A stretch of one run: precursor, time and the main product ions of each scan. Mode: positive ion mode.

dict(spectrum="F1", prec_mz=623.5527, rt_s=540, x=[606.6128, 605.6153, 588.5958, 587.6049, 545.2725, 371.0560, 277.1589, 265.2663, 264.2713, 195.0376], ab=[34, 100, 18, 11, 17, 98, 11, 16, 16, 56])

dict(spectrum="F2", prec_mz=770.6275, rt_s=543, x=[770.6245, 629.5373, 547.4702, 525.4064, 525.3829, 499.3977, 499.3744, 473.3637, 184.0741, 161.1332], ab=[100, 5, 43, 4, 6, 3, 8, 7, 4, 4])

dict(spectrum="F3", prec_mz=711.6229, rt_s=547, x=[711.6203, 709.3271, 676.6230, 652.6711, 635.6720, 60.0654, 59.0634], ab=[100, 1, 3, 2, 2, 2, 35])

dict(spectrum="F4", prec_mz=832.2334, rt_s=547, x=[832.2428, 596.6042, 503.1002, 429.0854, 415.0390, 355.0713, 341.0197, 281.0503, 221.0845, 184.0756], ab=[100, 4, 3, 3, 2, 21, 4, 7, 4, 2])

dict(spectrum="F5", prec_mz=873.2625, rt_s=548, x=[873.2642, 856.7387, 855.7498, 813.5087, 755.7084, 576.4996, 575.4991, 195.0380, 184.0708, 59.0626], ab=[100, 3, 3, 6, 3, 5, 4, 4, 3, 5])

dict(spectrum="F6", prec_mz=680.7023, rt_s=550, x=[680.6981, 663.4515, 662.6750, 607.3848, 551.3275, 495.2647, 439.2014, 427.0083, 369.3488, 59.0624], ab=[67, 100, 6, 31, 25, 18, 5, 5, 17, 6])

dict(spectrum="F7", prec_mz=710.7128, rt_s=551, x=[710.7050, 693.6083, 521.4525, 493.4231, 467.4108, 465.3945, 439.3777, 437.3664, 411.3474], ab=[22, 6, 48, 100, 21, 33, 40, 5, 21])

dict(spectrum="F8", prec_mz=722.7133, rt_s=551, x=[722.7082, 705.5020, 704.6749, 646.6546, 623.6543, 522.5192, 521.4587, 463.3676, 369.3504, 59.0622], ab=[100, 3, 3, 4, 3, 3, 5, 2, 7, 13])

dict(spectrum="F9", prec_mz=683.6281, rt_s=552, x=[683.6248, 648.6310, 648.6020, 648.5777, 647.5555, 384.3085, 370.3638, 370.3457, 369.3456, 59.0632], ab=[100, 2, 3, 3, 2, 1, 2, 2, 2, 27])

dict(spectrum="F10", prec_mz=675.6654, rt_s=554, x=[640.6266, 360.3525], ab=[100, 56])

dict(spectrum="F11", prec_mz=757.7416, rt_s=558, x=[757.7402, 697.5846, 675.5869, 338.2457, 337.2420, 100.1137, 83.0874], ab=[100, 22, 21, 5, 7, 40, 3])

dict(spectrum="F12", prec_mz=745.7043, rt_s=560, x=[745.7029, 680.5922, 679.6260, 639.6261, 184.0793, 88.0776], ab=[100, 1, 2, 1, 2, 31])

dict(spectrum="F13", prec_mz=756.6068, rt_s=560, x=[756.6052, 696.5831, 397.2942, 355.2468, 337.2415], ab=[100, 40, 3, 3, 23])

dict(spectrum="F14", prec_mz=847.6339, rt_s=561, x=[847.6391, 195.0365, 116.9699], ab=[37, 100, 5])

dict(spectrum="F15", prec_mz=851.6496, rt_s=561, x=[834.6903, 681.6286, 592.5013, 578.5231, 577.5149, 564.5025, 552.4966, 552.4682, 551.4973, 195.0369], ab=[14, 12, 15, 40, 26, 10, 20, 16, 10, 100])

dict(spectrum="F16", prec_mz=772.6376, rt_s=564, x=[772.6379, 549.4841, 527.4088, 501.3921, 499.3773, 161.1334], ab=[100, 60, 4, 13, 16, 3])

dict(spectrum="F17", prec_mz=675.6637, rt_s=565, x=[675.6610, 640.6265, 360.3519], ab=[7, 100, 17])

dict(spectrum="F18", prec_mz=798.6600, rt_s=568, x=[798.6549, 605.0764, 577.5139, 575.5002, 525.3912, 501.3928, 499.3746, 411.0467, 217.0181, 161.1326], ab=[100, 14, 4, 46, 17, 11, 4, 51, 32, 3])

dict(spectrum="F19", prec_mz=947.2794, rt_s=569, x=[947.2793, 572.3425, 572.3191, 571.3364, 570.3431, 570.3162, 360.3163, 253.0872, 100.1134, 59.0632], ab=[100, 13, 8, 20, 7, 6, 8, 12, 11, 9])

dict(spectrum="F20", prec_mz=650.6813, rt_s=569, x=[632.6605, 624.6345, 368.3982, 368.3817, 340.3575, 311.2975, 300.3299, 282.3138, 282.2718, 264.2692], ab=[100, 13, 5, 13, 11, 7, 14, 62, 5, 16])

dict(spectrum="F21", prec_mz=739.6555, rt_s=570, x=[739.6572, 550.4920, 522.4591, 521.4544, 494.4283, 493.4232, 468.4107, 467.4063, 440.3833, 439.3784], ab=[100, 4, 33, 11, 18, 8, 12, 6, 8, 5])

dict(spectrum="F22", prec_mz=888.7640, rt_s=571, x=[888.7567, 871.7366, 615.4956, 603.5322, 601.5142, 591.4960, 589.4805, 577.5177, 575.5004, 277.2174], ab=[100, 39, 22, 11, 10, 11, 39, 13, 9, 3])

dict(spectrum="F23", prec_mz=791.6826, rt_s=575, x=[791.6898, 774.6660, 606.5715, 574.4912, 548.4716, 547.4694, 522.4641, 520.4448, 519.4371, 494.4268], ab=[100, 3, 3, 3, 17, 7, 4, 29, 14, 3])

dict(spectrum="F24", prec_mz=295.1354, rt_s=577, x=[295.1350, 237.0833, 195.0368, 134.9803, 116.9685], ab=[4, 100, 90, 6, 56])

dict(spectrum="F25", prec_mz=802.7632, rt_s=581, x=[784.7496, 601.5157, 579.5194, 578.5204, 529.4158, 507.4378, 505.4211, 503.4033, 502.4940, 264.2680], ab=[100, 15, 23, 15, 8, 10, 6, 9, 22, 24])

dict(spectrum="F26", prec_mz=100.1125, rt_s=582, x=[100.1151, 83.0882, 55.0574, 53.0433], ab=[56, 71, 100, 6])

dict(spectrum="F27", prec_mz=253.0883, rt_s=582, x=[253.0882, 195.0367, 134.9791, 116.9687, 59.0635], ab=[11, 100, 7, 72, 43])

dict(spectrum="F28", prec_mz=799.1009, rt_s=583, x=[799.1022, 605.0718, 411.0465, 217.0175], ab=[18, 36, 100, 59])

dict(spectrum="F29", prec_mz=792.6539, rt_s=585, x=[775.6702, 577.5117, 575.4964, 547.4617, 546.4584, 519.4324, 518.4279, 497.4464, 496.4404, 495.4330], ab=[58, 55, 72, 75, 46, 83, 59, 98, 100, 81])

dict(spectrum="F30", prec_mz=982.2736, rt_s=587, x=[982.2760, 965.7324, 897.7231, 897.6807, 788.6124, 787.6039, 429.0882, 355.0714, 221.0851, 195.0350], ab=[100, 3, 11, 6, 10, 3, 6, 4, 4, 7])

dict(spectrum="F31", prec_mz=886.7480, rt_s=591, x=[886.7446, 869.7202, 851.7004, 613.4776, 577.5167, 575.5006, 313.2732], ab=[100, 36, 7, 9, 95, 94, 4])

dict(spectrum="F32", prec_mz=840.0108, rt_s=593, x=[822.7436, 822.6918, 821.7480, 774.5441, 762.5051, 580.5281, 579.5256, 552.5040, 551.5110, 522.4595], ab=[40, 34, 100, 44, 31, 28, 30, 39, 21, 28])

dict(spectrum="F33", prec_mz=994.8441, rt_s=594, x=[977.7477, 800.6710, 799.6619, 649.5157, 647.5222, 369.1226, 221.0843, 196.0389, 195.0348, 144.1010], ab=[20, 100, 27, 31, 17, 21, 15, 17, 86, 25])

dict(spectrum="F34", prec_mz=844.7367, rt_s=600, x=[844.7291, 827.7046, 601.5132, 599.4968, 575.4978, 573.4816, 571.4677, 549.4833, 547.4664, 545.4517], ab=[62, 72, 40, 76, 29, 93, 43, 53, 100, 56])

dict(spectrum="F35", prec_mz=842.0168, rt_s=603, x=[742.9985, 601.5236, 575.4999, 573.4709, 561.4941, 561.4644, 549.4931, 547.4650, 535.4785, 533.4517], ab=[57, 34, 48, 32, 82, 30, 31, 76, 100, 62])

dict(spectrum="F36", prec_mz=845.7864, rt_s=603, x=[828.7103, 600.5043, 574.4868, 573.4855, 572.4728, 550.4875, 549.4846, 548.4719, 547.4694, 546.4582], ab=[76, 71, 81, 55, 75, 100, 77, 75, 54, 50])

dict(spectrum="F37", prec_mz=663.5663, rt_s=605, x=[663.5648, 607.3945, 607.3678, 551.3311, 495.2664, 439.2054, 369.3511, 161.1307, 147.1204], ab=[53, 26, 9, 26, 26, 9, 100, 6, 4])

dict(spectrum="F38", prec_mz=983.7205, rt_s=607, x=[925.7235, 901.7196, 876.6915, 825.7027, 623.5087, 195.0348], ab=[7, 100, 5, 8, 4, 13])

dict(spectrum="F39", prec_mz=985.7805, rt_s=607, x=[941.6721, 927.7274, 926.7007, 925.6895, 925.6495, 903.7264, 900.7039, 827.7084, 195.0343, 59.0636], ab=[10, 14, 17, 82, 36, 100, 27, 10, 11, 15])

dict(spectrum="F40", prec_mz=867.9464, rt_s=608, x=[580.5276, 579.5312, 578.5000, 577.5344, 565.7983, 563.7939, 552.5099, 551.4965, 550.4952, 549.4778], ab=[100, 97, 38, 38, 36, 41, 46, 67, 74, 49])

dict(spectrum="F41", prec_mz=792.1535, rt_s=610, x=[774.7771, 575.4824, 547.4646, 521.4747, 521.4471, 519.4462, 518.5312, 493.4264, 493.3868, 492.5091], ab=[83, 93, 79, 68, 75, 100, 68, 52, 60, 52])

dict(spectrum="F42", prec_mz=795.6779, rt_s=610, x=[578.5213, 577.5182, 550.4897, 549.4864, 524.4741, 523.4698, 522.4584, 521.4545, 496.4435, 495.4399], ab=[55, 20, 74, 35, 46, 26, 100, 57, 66, 41])

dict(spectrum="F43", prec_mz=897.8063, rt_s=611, x=[880.7416, 626.5195, 624.5034, 602.5193, 600.5041, 599.5006, 598.4887, 597.4849, 576.5029, 575.5002], ab=[68, 28, 36, 33, 41, 21, 41, 21, 100, 71])

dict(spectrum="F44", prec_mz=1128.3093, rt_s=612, x=[1128.3085, 1111.2843, 852.7216, 847.7545, 503.0999, 429.0879, 355.0714, 341.0172, 281.0482, 221.0881], ab=[100, 3, 2, 2, 3, 13, 12, 2, 3, 3])

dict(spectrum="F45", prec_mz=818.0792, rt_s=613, x=[800.7739, 575.5157, 547.4671, 544.5282, 535.4798, 523.4701, 521.4548, 518.5305, 252.2614, 184.0738], ab=[16, 16, 12, 17, 9, 7, 37, 100, 8, 16])

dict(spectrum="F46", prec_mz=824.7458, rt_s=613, x=[824.7476, 579.5186, 578.5137, 552.4955, 551.4875, 550.4836, 549.4801, 525.4769, 524.4686, 523.4625], ab=[100, 8, 9, 8, 13, 14, 10, 9, 11, 8])

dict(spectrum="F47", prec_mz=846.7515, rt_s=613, x=[846.7437, 829.7205, 603.5297, 601.5130, 577.5123, 575.4972, 573.4821, 549.4825, 547.4667, 263.2374], ab=[49, 49, 20, 72, 14, 90, 100, 95, 75, 14])

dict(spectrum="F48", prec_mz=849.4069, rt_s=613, x=[603.5242, 578.5123, 577.5089, 576.5019, 575.4951, 574.4926, 552.4971, 551.4932, 550.4883, 549.4800], ab=[45, 53, 94, 96, 92, 47, 49, 100, 98, 81])

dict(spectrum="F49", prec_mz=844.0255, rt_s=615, x=[786.6185, 601.5257, 577.5198, 572.5717, 549.4850, 547.4881, 544.5515, 544.5274, 522.4490, 313.2964], ab=[98, 76, 56, 79, 64, 100, 77, 63, 58, 55])

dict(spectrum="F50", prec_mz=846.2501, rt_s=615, x=[829.7236, 811.7142, 603.5323, 601.5156, 577.5165, 575.4993, 573.4841, 551.5023, 549.4842, 547.4694], ab=[30, 8, 9, 59, 18, 89, 96, 31, 100, 70])

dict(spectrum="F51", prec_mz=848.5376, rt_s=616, x=[831.7308, 603.5243, 577.5073, 576.5042, 575.4940, 574.4891, 551.4922, 550.4888, 549.4805, 548.4739], ab=[32, 37, 72, 67, 100, 79, 84, 85, 70, 44])

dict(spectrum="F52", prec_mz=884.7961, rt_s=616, x=[867.7384, 866.8270, 625.5156, 611.4993, 599.5001, 589.5157, 587.5015, 585.4837, 575.4987, 563.5016], ab=[48, 56, 18, 26, 27, 37, 22, 28, 40, 100])

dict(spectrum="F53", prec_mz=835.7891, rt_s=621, x=[578.5215, 576.5062, 564.5058, 562.4907, 561.4874, 550.4913, 538.4905, 537.4860, 536.4740, 535.4725], ab=[56, 72, 59, 100, 48, 50, 63, 35, 66, 38])

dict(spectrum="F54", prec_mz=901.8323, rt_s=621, x=[884.7693, 628.5294, 627.5259, 606.5425, 605.5402, 604.5307, 603.5262, 602.5153, 601.5105, 600.5029], ab=[100, 25, 25, 43, 53, 83, 72, 98, 94, 47])

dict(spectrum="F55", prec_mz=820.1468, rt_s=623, x=[801.6838, 577.5121, 577.4923, 575.5142, 575.4871, 549.4843, 547.4695, 523.4814, 523.4609, 521.4550], ab=[21, 26, 10, 20, 53, 78, 100, 11, 18, 49])

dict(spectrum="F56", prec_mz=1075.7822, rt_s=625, x=[1075.7864, 881.7462, 880.7488, 195.0362, 116.9685], ab=[100, 46, 10, 99, 5])

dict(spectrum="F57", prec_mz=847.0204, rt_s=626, x=[829.7335, 603.5198, 601.5179, 579.5287, 577.5247, 575.4947, 573.4879, 551.4948, 549.4850, 547.4697], ab=[16, 5, 35, 8, 6, 100, 76, 10, 96, 62])

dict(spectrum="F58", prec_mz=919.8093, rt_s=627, x=[919.8139, 615.8970, 614.8943, 613.8907], ab=[43, 24, 100, 49])

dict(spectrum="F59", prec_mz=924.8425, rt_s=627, x=[907.7698, 651.5327, 627.5321, 625.5157, 623.5007, 603.5314, 601.5167, 577.5170, 339.2900, 287.2379], ab=[49, 35, 16, 71, 12, 100, 13, 35, 14, 11])

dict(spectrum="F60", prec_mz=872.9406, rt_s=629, x=[855.7382, 837.7253, 601.5138, 599.5011, 577.5158, 575.5007, 573.4854, 551.5010, 549.4849, 313.2740], ab=[39, 5, 38, 74, 38, 100, 50, 23, 4, 4])

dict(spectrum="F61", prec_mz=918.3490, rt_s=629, x=[918.3467, 614.8983, 613.8896, 612.8851, 611.9113], ab=[66, 28, 100, 27, 4])

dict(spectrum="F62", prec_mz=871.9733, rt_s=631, x=[862.7649, 603.5272, 591.5298, 589.5107, 577.5143, 576.5029, 575.5026, 572.5718, 565.5187, 563.4966], ab=[23, 89, 56, 98, 100, 26, 88, 27, 42, 99])

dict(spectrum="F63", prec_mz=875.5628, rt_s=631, x=[858.7579, 604.5338, 603.5331, 602.5175, 601.5142, 578.5169, 577.5140, 576.5017, 575.4988, 574.4888], ab=[43, 35, 19, 100, 82, 91, 84, 91, 82, 10])

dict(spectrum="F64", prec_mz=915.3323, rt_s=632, x=[915.3270, 613.8870, 612.8823, 611.8759, 610.8702, 609.8546], ab=[100, 12, 31, 50, 46, 6])

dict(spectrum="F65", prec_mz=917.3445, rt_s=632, x=[917.3383, 614.8896, 613.8893, 612.8820, 611.8757], ab=[100, 8, 64, 98, 12])

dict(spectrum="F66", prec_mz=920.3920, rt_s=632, x=[616.9001, 615.8942, 614.8923, 613.8869, 612.8803], ab=[6, 100, 82, 36, 5])

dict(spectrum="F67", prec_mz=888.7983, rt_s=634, x=[888.7922, 871.7693, 615.5318, 603.5292, 601.5143, 591.5287, 589.5136, 587.5015, 577.5160, 575.5008], ab=[67, 29, 29, 68, 67, 66, 100, 9, 11, 22])

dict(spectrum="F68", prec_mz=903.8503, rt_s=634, x=[886.7821, 629.5377, 606.5421, 605.5386, 604.5290, 603.5252, 602.5175, 580.5258, 579.5232, 578.5183], ab=[69, 42, 51, 56, 100, 91, 63, 49, 74, 49])

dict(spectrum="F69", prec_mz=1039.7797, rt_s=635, x=[1039.7689, 881.7527, 877.8278, 877.7859, 851.7507, 195.0349], ab=[100, 20, 4, 6, 6, 83])

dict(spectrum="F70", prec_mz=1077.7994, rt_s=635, x=[1077.8013, 883.8058, 883.7602, 883.7159, 882.7485, 195.0355], ab=[97, 5, 27, 6, 7, 100])

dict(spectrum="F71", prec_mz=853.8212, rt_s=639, x=[580.5277, 579.5243, 578.5208, 577.5174, 554.5116, 553.5084, 552.5051, 551.4960], ab=[86, 100, 53, 11, 44, 60, 37, 14])

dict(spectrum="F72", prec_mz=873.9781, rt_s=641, x=[856.7375, 602.5240, 601.5098, 600.5011, 578.5214, 577.5181, 576.5036, 575.4991, 574.5927, 574.4841], ab=[34, 35, 40, 55, 41, 29, 100, 81, 34, 42])

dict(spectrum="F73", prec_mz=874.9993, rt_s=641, x=[857.7475, 603.5308, 601.5169, 577.5168, 575.5012], ab=[14, 22, 85, 75, 100])

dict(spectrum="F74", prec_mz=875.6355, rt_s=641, x=[858.7567, 604.5347, 603.5308, 602.5192, 601.5162, 578.5206, 577.5175, 576.5027, 575.5010], ab=[15, 20, 15, 88, 43, 76, 46, 100, 60])

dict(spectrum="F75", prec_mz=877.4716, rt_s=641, x=[860.7725, 606.5472, 604.5328, 603.5291, 580.5324, 579.5310, 578.5165, 577.5134, 576.5041, 575.5012], ab=[14, 8, 78, 85, 17, 14, 88, 100, 22, 17])

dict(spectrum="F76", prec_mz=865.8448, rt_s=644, x=[606.5518, 592.5356, 591.5328, 580.5344, 578.5201, 577.5168, 566.5198, 565.5163, 564.5048, 563.5018], ab=[14, 100, 55, 10, 84, 48, 95, 58, 22, 12])

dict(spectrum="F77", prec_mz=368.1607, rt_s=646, x=[351.2909, 351.2434, 333.2085, 333.1673, 307.9973, 307.9786, 229.1944, 195.0601, 161.8505, 102.0947], ab=[31, 64, 28, 62, 37, 100, 29, 27, 40, 26])

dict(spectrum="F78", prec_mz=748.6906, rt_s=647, x=[748.6879, 731.7404, 380.2143, 379.2136, 370.3517, 369.3529, 320.1946, 319.1949, 184.0716, 100.1133], ab=[100, 3, 2, 4, 7, 4, 3, 6, 2, 36])

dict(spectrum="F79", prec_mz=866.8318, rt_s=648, x=[593.5391, 592.5345, 591.5339, 579.5228, 578.5172, 567.5242, 566.5196, 565.5062, 564.5051, 551.4995], ab=[100, 66, 17, 55, 52, 61, 60, 41, 18, 17])

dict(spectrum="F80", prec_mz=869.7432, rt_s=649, x=[869.7521, 607.5666, 587.4984, 581.1113, 579.5318, 577.6838, 551.5001, 267.2752, 239.2373, 195.0364], ab=[100, 3, 1, 2, 14, 1, 12, 1, 1, 3])

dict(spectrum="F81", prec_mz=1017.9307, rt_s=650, x=[1017.9158, 959.7657, 957.7352, 935.8198, 935.7592, 933.7953, 933.7286, 883.7808, 859.7475, 369.3512], ab=[100, 11, 32, 9, 8, 10, 8, 33, 8, 57])

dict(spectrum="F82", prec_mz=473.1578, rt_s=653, x=[473.1541, 279.0953, 237.0835, 195.0360, 134.9813, 116.9688], ab=[13, 9, 100, 86, 5, 12])

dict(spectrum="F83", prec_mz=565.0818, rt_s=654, x=[565.0819, 371.0548, 329.0070, 310.9959, 195.0361], ab=[7, 100, 12, 6, 27])

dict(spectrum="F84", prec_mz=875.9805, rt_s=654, x=[858.7613, 604.5361, 603.5283, 602.5208, 601.5142, 578.5201, 577.5156, 576.5064, 575.5003], ab=[19, 26, 21, 88, 40, 74, 53, 100, 57])

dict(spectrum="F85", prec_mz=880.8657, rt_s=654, x=[863.7902, 607.5541, 606.5508, 605.5469, 581.5376, 580.5342, 579.5241, 578.5195, 577.5161, 551.4992], ab=[6, 100, 84, 27, 85, 83, 100, 81, 29, 10])

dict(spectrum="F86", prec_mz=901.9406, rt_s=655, x=[884.8657, 884.7704, 628.5389, 604.5322, 603.5317, 602.6241, 602.5174, 601.5139, 600.5086, 578.5181], ab=[8, 28, 8, 52, 24, 31, 100, 48, 9, 9])

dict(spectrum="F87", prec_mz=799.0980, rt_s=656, x=[605.0792, 525.4828, 411.0450, 217.0172], ab=[31, 5, 100, 60])

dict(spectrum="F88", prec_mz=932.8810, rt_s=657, x=[915.8204, 635.5868, 634.5828, 633.5760, 632.5654, 631.5582, 630.5483, 605.5365, 604.5359, 603.5312], ab=[16, 25, 13, 100, 39, 47, 21, 21, 17, 60])

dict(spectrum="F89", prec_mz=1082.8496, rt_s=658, x=[909.7634, 370.3521, 196.0423, 195.0364, 116.9676], ab=[7, 6, 15, 100, 5])

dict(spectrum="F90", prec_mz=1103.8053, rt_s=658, x=[1052.6289, 1008.5699, 999.6993, 909.8117, 909.7653, 909.7479, 907.5425, 832.7339, 803.7048, 195.0349], ab=[18, 18, 24, 59, 100, 28, 17, 22, 21, 41])

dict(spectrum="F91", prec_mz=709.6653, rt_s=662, x=[709.6561, 700.9718, 700.9159, 692.4114, 611.5328, 585.4957, 195.0376, 177.1103, 89.0610, 59.0633], ab=[100, 3, 3, 1, 2, 3, 5, 3, 2, 30])

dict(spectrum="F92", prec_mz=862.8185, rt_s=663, x=[862.8074, 845.7905, 603.5296, 591.5629, 589.5519, 577.5153, 575.5013, 565.5506, 563.5345, 561.5192], ab=[100, 14, 8, 9, 94, 20, 9, 30, 77, 5])

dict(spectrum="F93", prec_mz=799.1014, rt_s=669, x=[799.1076, 605.0706, 411.0467, 217.0173], ab=[16, 29, 100, 57])

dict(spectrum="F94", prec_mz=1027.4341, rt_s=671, x=[1027.4232, 902.3516, 760.0375, 760.0037, 635.9360, 634.9307, 633.9267, 195.0375], ab=[92, 4, 6, 11, 15, 100, 12, 5])

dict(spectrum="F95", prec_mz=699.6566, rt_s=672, x=[699.6512, 682.4745, 617.4722, 601.5485, 601.5137, 579.5319, 447.2538, 370.3548, 369.3520, 331.3121], ab=[17, 5, 6, 10, 100, 89, 5, 82, 82, 5])

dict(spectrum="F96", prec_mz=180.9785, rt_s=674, x=[180.9759, 164.1374, 139.9999, 139.9677, 139.0888, 122.9777, 121.1237, 120.9637, 98.9761, 61.0682], ab=[38, 37, 22, 39, 34, 44, 71, 24, 100, 26])

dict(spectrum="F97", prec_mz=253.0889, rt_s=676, x=[253.0903, 195.0365, 134.9787, 116.9687, 59.0634], ab=[10, 100, 7, 79, 41])

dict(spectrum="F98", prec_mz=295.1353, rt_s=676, x=[295.1357, 237.0827, 195.0357, 134.9782, 116.9682], ab=[6, 98, 100, 6, 56])

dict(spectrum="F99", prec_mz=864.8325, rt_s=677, x=[847.8043, 605.5474, 593.5801, 591.5680, 579.5358, 577.5142, 565.5497, 563.5366], ab=[17, 4, 9, 100, 4, 25, 67, 15])

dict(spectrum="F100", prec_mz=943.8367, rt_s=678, x=[943.8418, 926.8528, 913.8094, 670.6177, 669.6020, 646.6221, 645.6117, 644.5986, 629.5436, 607.5706], ab=[100, 8, 31, 5, 5, 10, 7, 16, 8, 5])

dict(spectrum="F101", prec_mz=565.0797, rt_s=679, x=[565.0871, 371.0544, 329.0105, 310.9997, 195.0362], ab=[9, 100, 13, 5, 27])

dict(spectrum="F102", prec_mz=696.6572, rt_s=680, x=[696.6568, 679.5148, 581.5401, 581.5085, 425.3288, 397.3800, 369.3519, 243.2317], ab=[32, 7, 41, 6, 6, 22, 100, 5])

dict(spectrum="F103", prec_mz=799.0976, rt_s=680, x=[799.1022, 605.0706, 587.0594, 411.0469, 217.0183], ab=[15, 28, 4, 100, 55])

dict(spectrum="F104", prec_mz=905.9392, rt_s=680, x=[888.7774, 632.5688, 606.5486, 605.5394, 604.5359, 603.5376, 601.5251], ab=[5, 6, 100, 40, 62, 25, 4])

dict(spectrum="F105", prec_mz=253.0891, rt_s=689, x=[253.0893, 195.0365, 134.9791, 116.9688, 59.0635], ab=[11, 100, 7, 77, 43])

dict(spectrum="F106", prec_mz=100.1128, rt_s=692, x=[100.1145, 83.0878, 55.0579], ab=[52, 75, 100])

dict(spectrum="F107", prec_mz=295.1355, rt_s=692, x=[295.1356, 237.0840, 195.0362, 134.9784, 116.9684], ab=[5, 100, 97, 7, 55])

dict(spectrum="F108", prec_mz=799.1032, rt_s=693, x=[799.0993, 605.0726, 587.0587, 411.0473, 217.0187], ab=[17, 31, 5, 100, 58])

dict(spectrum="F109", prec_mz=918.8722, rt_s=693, x=[901.8438, 647.6317, 645.6170, 621.6141, 619.6021, 617.5984, 603.5390, 577.5444, 575.5068, 59.0623], ab=[14, 28, 78, 30, 100, 9, 10, 6, 9, 8])

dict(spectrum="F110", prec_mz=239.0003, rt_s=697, x=[239.0009, 197.0415, 196.0411, 180.9807, 163.0757, 134.9768, 117.9715, 116.9686, 105.0354, 80.9516], ab=[100, 59, 26, 13, 31, 5, 23, 63, 21, 8])

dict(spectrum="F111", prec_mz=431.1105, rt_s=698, x=[431.1107, 237.0834, 195.0364, 116.9681], ab=[10, 100, 74, 19])

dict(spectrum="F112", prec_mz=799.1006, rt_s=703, x=[799.0995, 605.0698, 411.0460, 217.0179], ab=[16, 31, 100, 59])

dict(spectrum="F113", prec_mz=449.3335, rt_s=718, x=[414.2964, 391.0644, 388.9879, 387.0901, 368.3378, 254.0879, 232.9818, 195.0349, 116.9665, 59.0633], ab=[14, 10, 11, 19, 9, 11, 11, 36, 11, 100])

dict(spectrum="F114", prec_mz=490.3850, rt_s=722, x=[490.3867, 455.3382, 432.1095, 430.0416, 296.1364, 238.0876, 237.0823, 196.0395, 195.0375, 100.1136], ab=[100, 18, 14, 10, 18, 55, 58, 21, 37, 58])

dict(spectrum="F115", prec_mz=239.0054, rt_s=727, x=[197.0415, 196.0404, 195.0361, 180.9790, 163.0754, 117.9725, 116.9685, 105.0340, 88.9378, 80.9500], ab=[100, 37, 10, 15, 50, 32, 98, 32, 8, 11])

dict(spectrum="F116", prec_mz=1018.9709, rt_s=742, x=[1018.9686, 773.7391, 747.7126, 745.7026, 719.6864, 717.6725, 605.5457, 577.5151, 563.5042, 549.4870], ab=[100, 2, 3, 15, 22, 11, 9, 10, 2, 3])

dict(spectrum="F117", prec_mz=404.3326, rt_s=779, x=[404.3342, 387.3179, 369.3003, 363.0750, 343.9669, 341.2999, 299.9246, 59.0632], ab=[39, 14, 100, 5, 5, 8, 5, 6])

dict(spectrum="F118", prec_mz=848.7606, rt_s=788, x=[848.7672, 603.5342, 577.5165, 575.5023, 551.5018, 549.4863], ab=[100, 7, 22, 33, 8, 31])

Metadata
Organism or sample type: Homo sapiens
Method: positive mode QTOF
Material: fasted plasma
Clinical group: bipolar disorder (type I)
Title: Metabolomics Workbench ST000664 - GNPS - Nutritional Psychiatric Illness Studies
